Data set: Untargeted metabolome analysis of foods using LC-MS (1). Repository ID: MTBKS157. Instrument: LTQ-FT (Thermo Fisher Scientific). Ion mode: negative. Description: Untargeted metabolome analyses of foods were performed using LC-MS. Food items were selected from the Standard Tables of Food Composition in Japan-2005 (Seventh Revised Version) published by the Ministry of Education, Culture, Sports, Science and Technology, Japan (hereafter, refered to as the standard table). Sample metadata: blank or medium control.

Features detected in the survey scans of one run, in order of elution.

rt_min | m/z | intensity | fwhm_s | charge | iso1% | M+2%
101.99 | 453.257 | 1.1e3 | 54 | - | - | -
101.99 | 593.348 | 8.4e2 | 16 | - | - | -
102.03 | 854.476 | 1.4e3 | 53 | - | - | -
102.03 | 301.264 | 1.3e3 | 43 | - | - | -
102.03 | 475.246 | 1.1e3 | 71 | - | - | -
102.03 | 837.468 | 1.1e3 | 43 | - | - | -
102.03 | 791.481 | 1.1e3 | 19 | - | - | -
102.03 | 424.270 | 1.0e3 | 76 | - | - | -
102.03 | 1240.256 | 9.2e2 | 27 | - | - | -
102.03 | 523.212 | 8.5e2 | 29 | - | - | -
102.08 | 1118.240 | 1.7e3 | 119 | 1 | 68 | -
102.08 | 340.237 | 1.4e3 | 67 | - | - | -
102.08 | 576.317 | 1.3e3 | 21 | - | - | -
102.08 | 479.319 | 1.1e3 | 24 | - | - | -
102.08 | 957.113 | 9.7e2 | 51 | - | - | -
102.08 | 438.249 | 8.8e2 | 13 | - | - | -
102.08 | 773.509 | 8.3e2 | 22 | - | - | -
102.12 | 400.252 | 1.8e3 | 45 | - | - | -
102.12 | 449.309 | 1.5e3 | 115 | - | - | -
102.12 | 419.262 | 9.5e2 | 37 | - | - | -
102.12 | 451.069 | 9.2e2 | 91 | - | - | -
102.17 | 389.270 | 2.0e3 | 176 | - | - | -
102.17 | 747.498 | 1.0e3 | 70 | - | - | -
102.17 | 493.279 | 1.0e3 | 13 | - | - | -
102.17 | 443.231 | 1.0e3 | 75 | - | - | -
102.21 | 460.350 | 2.0e3 | 22 | - | - | -
102.21 | 465.249 | 1.8e3 | 151 | - | - | -
102.21 | 468.230 | 1.1e3 | 99 | - | - | -
102.21 | 1082.749 | 1.1e3 | 67 | - | - | -
102.21 | 421.223 | 1.0e3 | 38 | - | - | -
102.21 | 539.266 | 1.0e3 | 32 | - | - | -
102.21 | 527.068 | 9.6e2 | 21 | - | - | -
102.21 | 715.491 | 7.0e2 | 32 | - | - | -
102.25 | 658.509 | 1.6e3 | 48 | - | - | -
102.25 | 715.527 | 1.1e3 | 91 | - | - | -
102.25 | 236.095 | 6.6e2 | 24 | - | - | -
102.30 | 768.491 | 1.4e3 | 48 | - | - | -
102.30 | 747.463 | 1.4e3 | 105 | - | - | -
102.30 | 514.236 | 1.3e3 | 116 | - | - | -
102.30 | 368.287 | 1.3e3 | 54 | - | - | -
